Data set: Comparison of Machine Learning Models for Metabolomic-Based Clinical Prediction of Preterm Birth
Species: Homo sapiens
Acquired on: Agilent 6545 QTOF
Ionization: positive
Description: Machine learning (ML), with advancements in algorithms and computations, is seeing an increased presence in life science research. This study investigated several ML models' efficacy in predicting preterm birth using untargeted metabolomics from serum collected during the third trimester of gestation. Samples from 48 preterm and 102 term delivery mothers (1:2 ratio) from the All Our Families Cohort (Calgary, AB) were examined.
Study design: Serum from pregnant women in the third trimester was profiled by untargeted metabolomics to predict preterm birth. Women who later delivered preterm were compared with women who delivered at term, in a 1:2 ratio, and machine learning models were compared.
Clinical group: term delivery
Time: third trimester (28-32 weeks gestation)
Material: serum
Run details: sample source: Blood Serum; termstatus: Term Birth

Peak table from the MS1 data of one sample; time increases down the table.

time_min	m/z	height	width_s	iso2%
7.41	563.244	1.0e3	6	-
7.41	237.109	9.5e2	8	-
7.41	273.107	8.3e2	5	-
7.41	306.167	7.4e2	5	-
7.41	172.027	4.3e3	9	-
7.41	367.172	3.4e3	5	-
7.41	112.990	1.1e3	9	-
7.41	605.355	1.0e3	2	-
7.42	369.188	1.5e3	6	-
7.42	340.219	1.3e3	4	-
7.42	307.101	9.1e2	5	-
7.43	371.097	4.0e3	5	-
7.43	188.000	3.8e3	7	-
7.43	107.966	3.2e3	5	-
7.43	183.069	2.9e3	5	-
7.43	315.162	1.2e3	4	-
7.43	191.996	1.1e3	6	-
7.43	511.232	1.0e3	5	-
7.43	145.122	8.0e2	5	-
7.44	339.219	5.6e3	3	-
7.44	459.291	5.3e3	4	-
7.44	247.119	5.2e3	4	-
7.44	349.204	5.0e3	4	-
7.44	481.273	4.4e3	4	-
7.44	230.143	4.2e3	4	-
7.44	240.129	4.1e3	5	-
7.44	57.069	3.4e3	9	-
7.44	248.117	3.3e3	4	-
7.44	388.087	2.8e3	5	-
7.44	190.000	2.5e3	6	-
7.44	475.256	2.0e3	4	-
7.44	109.101	1.9e3	9	-
7.44	356.194	1.7e3	4	-
7.44	243.941	1.4e3	4	-
7.44	223.049	1.3e3	4	-
7.44	456.283	1.3e3	4	-
7.44	373.663	1.2e3	5	-
7.44	453.207	1.1e3	4	-
7.44	574.173	7.8e2	5	-
7.44	355.195	2.3e3	3	-
7.44	365.124	1.8e3	4	49
7.44	325.092	1.8e3	5	-
7.44	357.192	1.5e3	4	-
7.44	405.077	1.3e3	6	-
7.44	488.225	1.1e3	4	-
7.44	321.083	9.7e2	5	-
7.44	231.143	8.0e2	6	-
7.45	257.106	2.0e3	5	-
7.45	512.202	1.9e3	5	-
7.45	366.181	1.5e3	5	-
7.45	482.739	1.3e3	4	-
7.45	350.218	1.1e3	3	-
7.45	401.219	8.7e2	5	-
7.45	606.238	8.2e2	4	-
7.45	276.156	3.1e3	4	-
7.45	319.082	1.5e3	6	-
7.45	460.295	1.1e3	5	-
7.45	376.183	9.1e2	5	-
7.45	589.248	8.1e2	5	-
7.46	364.116	1.2e3	7	-
7.46	290.268	4.3e3	4	-
7.46	129.057	1.3e3	9	-
7.47	361.197	8.5e2	9	-
7.47	245.114	3.8e3	4	-
7.47	349.156	2.5e3	6	-
7.47	170.083	2.5e3	9	-
7.47	318.075	1.9e3	9	-
7.47	392.728	1.8e3	3	-
7.47	294.174	7.4e2	10	-
7.48	310.200	1.7e3	4	-
7.48	281.135	1.4e3	5	-
7.48	409.182	1.3e3	6	-
7.48	280.188	1.3e3	3	-
7.48	369.223	1.1e3	3	-
7.48	252.128	8.1e2	9	-
7.48	313.197	3.9e3	5	-
7.48	313.096	1.3e3	9	-
7.48	292.189	1.0e3	4	-
7.48	211.168	7.4e2	4	-
7.49	293.135	1.8e3	5	-
7.49	235.130	1.7e3	9	-
7.49	155.106	8.7e2	4	-
7.49	305.133	7.9e2	5	-
7.49	283.653	7.8e2	3	-
7.50	359.201	1.5e3	5	-
7.50	289.139	9.2e2	5	-
7.50	353.155	8.3e2	5	-
7.50	251.124	5.9e3	10	-
7.50	150.072	3.8e3	9	-
7.50	259.128	3.0e3	3	-
7.50	303.155	1.2e3	5	-
7.50	345.207	9.4e2	6	-
7.50	150.090	7.3e2	3	-
7.51	261.145	1.4e3	9	-
7.51	365.155	1.4e3	4	-
7.51	175.080	1.2e3	10	-
7.51	151.148	9.0e2	5	-
7.51	293.171	4.7e3	8	-
7.51	315.176	1.2e3	6	-
7.51	236.134	1.0e3	5	-
7.52	263.161	6.0e3	4	-
7.52	247.128	1.6e3	4	-
7.52	295.186	1.4e3	6	-
7.52	311.146	1.1e3	7	-
7.52	163.112	3.6e3	4	-
7.52	261.169	7.6e2	3	-
7.53	211.131	2.4e3	4	-
7.53	243.158	1.4e3	3	-
7.53	403.229	1.1e3	7	-
7.53	594.357	8.4e2	10	-
7.53	325.125	1.1e3	4	-
7.53	217.120	9.8e2	4	-
7.54	506.305	2.5e3	10	-
7.54	528.318	1.9e3	9	-
7.54	418.754	1.2e3	10	-
7.55	233.106	2.4e3	4	-
7.55	272.258	1.4e3	4	-
7.55	572.344	1.2e3	9	-
7.55	459.800	8.1e2	10	-
7.55	503.827	7.3e2	10	-
7.56	484.292	2.8e3	10	-
7.56	396.239	2.6e3	9	-
7.56	367.210	1.9e3	4	-
7.56	374.226	1.5e3	9	-
7.56	309.144	1.4e3	4	-
7.56	440.265	3.4e3	9	-
7.56	769.489	1.1e3	10	-
7.57	462.279	3.4e3	10	-
7.57	393.187	3.0e3	4	-
7.57	725.463	1.5e3	10	-
7.57	550.331	1.5e3	10	-
7.57	506.806	1.3e3	10	-
7.57	212.087	9.2e2	4	-
7.57	481.814	8.7e2	8	-
7.57	418.252	3.0e3	9	-
7.57	681.437	1.6e3	10	-
7.57	437.787	8.1e2	7	-
7.58	302.213	2.4e3	3	-
7.59	259.093	1.7e3	4	-
7.59	230.247	1.5e3	5	-
7.59	396.741	1.1e3	9	-
7.59	219.135	1.1e3	7	-
7.59	593.385	8.6e2	10	-
7.60	637.411	1.5e3	9	-
7.61	239.125	2.3e3	5	-
7.61	405.250	1.3e3	2	-
7.61	136.059	9.5e2	3	-
7.62	423.197	2.3e3	6	-
7.62	68.993	1.9e3	55	-
7.62	91.054	7.6e2	4	-
7.62	207.135	5.8e3	7	-
7.62	289.176	2.1e3	4	-
7.62	447.255	8.7e2	18	-
7.63	148.562	8.3e2	4	-
7.63	245.096	2.2e3	4	-
7.65	421.181	4.7e3	4	-
7.65	409.218	4.0e3	4	-
7.65	505.333	3.5e3	7	-
7.65	335.182	3.0e3	4	-
7.66	133.557	2.1e3	4	-
7.66	172.169	1.1e3	4	-
7.66	244.263	3.9e3	3	-
7.66	132.003	2.4e3	86	-
7.66	231.096	1.2e3	4	-
7.66	491.281	7.3e2	15	-
7.67	469.268	8.5e2	8	-
7.67	286.143	3.8e3	3	-
7.67	349.161	7.5e2	6	-
7.68	249.109	1.3e3	4	-
7.68	277.140	3.0e3	5	-
7.68	98.096	1.9e3	4	-
7.68	307.150	1.5e3	5	-
7.69	267.156	1.1e3	7	-
7.69	315.215	2.4e3	6	-
7.69	289.141	1.4e3	5	-
7.70	206.117	8.7e2	5	-
7.71	203.104	2.4e3	4	-
7.71	229.263	1.1e3	6	-
7.71	519.292	1.5e3	4	-
7.71	240.232	1.3e3	3	-
7.71	365.276	1.2e3	3	-
7.71	241.177	1.1e3	3	-
7.71	288.645	1.0e3	4	-
7.71	357.213	9.3e2	7	-
7.71	541.273	7.8e2	4	-
7.71	353.155	7.5e2	5	-
7.72	228.196	4.9e3	8	-
7.72	268.188	1.8e3	9	-
7.72	181.122	1.7e3	4	-
7.72	395.202	1.3e3	4	-
7.72	279.156	4.6e3	5	-
7.72	297.130	2.2e3	4	-
7.72	253.140	1.6e3	4	-
7.73	237.145	2.6e3	5	-
7.74	259.093	4.8e3	4	-
7.74	231.062	1.9e3	4	-
7.74	304.283	1.5e3	3	-
7.74	271.189	2.0e3	4	-
7.74	397.182	1.6e3	5	-
7.74	287.171	7.7e2	4	-
